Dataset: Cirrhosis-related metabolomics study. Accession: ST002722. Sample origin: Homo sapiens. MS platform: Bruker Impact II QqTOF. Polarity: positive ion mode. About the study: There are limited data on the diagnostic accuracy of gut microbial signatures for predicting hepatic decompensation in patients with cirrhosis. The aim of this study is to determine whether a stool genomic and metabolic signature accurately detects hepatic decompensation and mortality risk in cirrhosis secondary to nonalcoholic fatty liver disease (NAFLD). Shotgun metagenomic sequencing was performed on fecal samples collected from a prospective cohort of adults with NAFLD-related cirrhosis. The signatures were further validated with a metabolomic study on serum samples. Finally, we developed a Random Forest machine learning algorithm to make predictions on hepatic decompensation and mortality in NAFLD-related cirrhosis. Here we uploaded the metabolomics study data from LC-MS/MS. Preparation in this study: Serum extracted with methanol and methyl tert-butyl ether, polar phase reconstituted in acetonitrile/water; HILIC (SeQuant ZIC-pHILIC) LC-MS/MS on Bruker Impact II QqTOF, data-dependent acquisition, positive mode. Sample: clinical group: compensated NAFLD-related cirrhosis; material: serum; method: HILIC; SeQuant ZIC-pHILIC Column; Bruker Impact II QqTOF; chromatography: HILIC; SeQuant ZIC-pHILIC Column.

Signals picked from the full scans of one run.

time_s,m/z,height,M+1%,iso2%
112,612.528,5.5e3,-,-
112,595.502,4.5e3,-,-
112,597.517,4.1e3,-,-
115,602.437,2.8e4,56,-
115,631.458,2.6e4,63,-
115,624.451,2.5e4,67,-
115,580.425,2.4e4,64,-
115,573.417,2.4e4,55,-
115,653.472,2.4e4,70,-
115,558.412,2.4e4,55,-
115,609.446,2.3e4,62,-
115,697.499,2.3e4,76,-
115,660.480,2.2e4,62,-
115,595.430,2.1e4,62,-
115,529.390,2.0e4,56,-
115,587.432,1.9e4,56,-
115,551.404,1.8e4,62,-
115,638.466,1.6e4,78,-
115,616.454,1.5e4,64,-
115,682.995,1.4e4,-,-
115,566.410,1.4e4,51,-
115,733.526,1.4e4,79,-
115,711.513,1.3e4,76,-
115,522.382,1.3e4,53,-
115,689.499,1.3e4,73,-
115,500.369,1.1e4,53,-
115,338.350,1.1e4,-,-
115,762.552,1.1e4,58,-
115,376.267,1.0e4,-,-
115,478.356,9.5e3,56,-
115,667.485,9.4e3,79,-
115,718.517,8.5e3,53,-
115,645.472,7.7e3,71,-
115,493.362,7.1e3,57,-
115,317.277,6.8e3,-,-
115,281.254,6.5e3,-,-
115,740.534,6.5e3,93,-
115,471.347,6.0e3,47,-
115,674.495,5.4e3,-,-
115,614.543,5.3e3,-,-
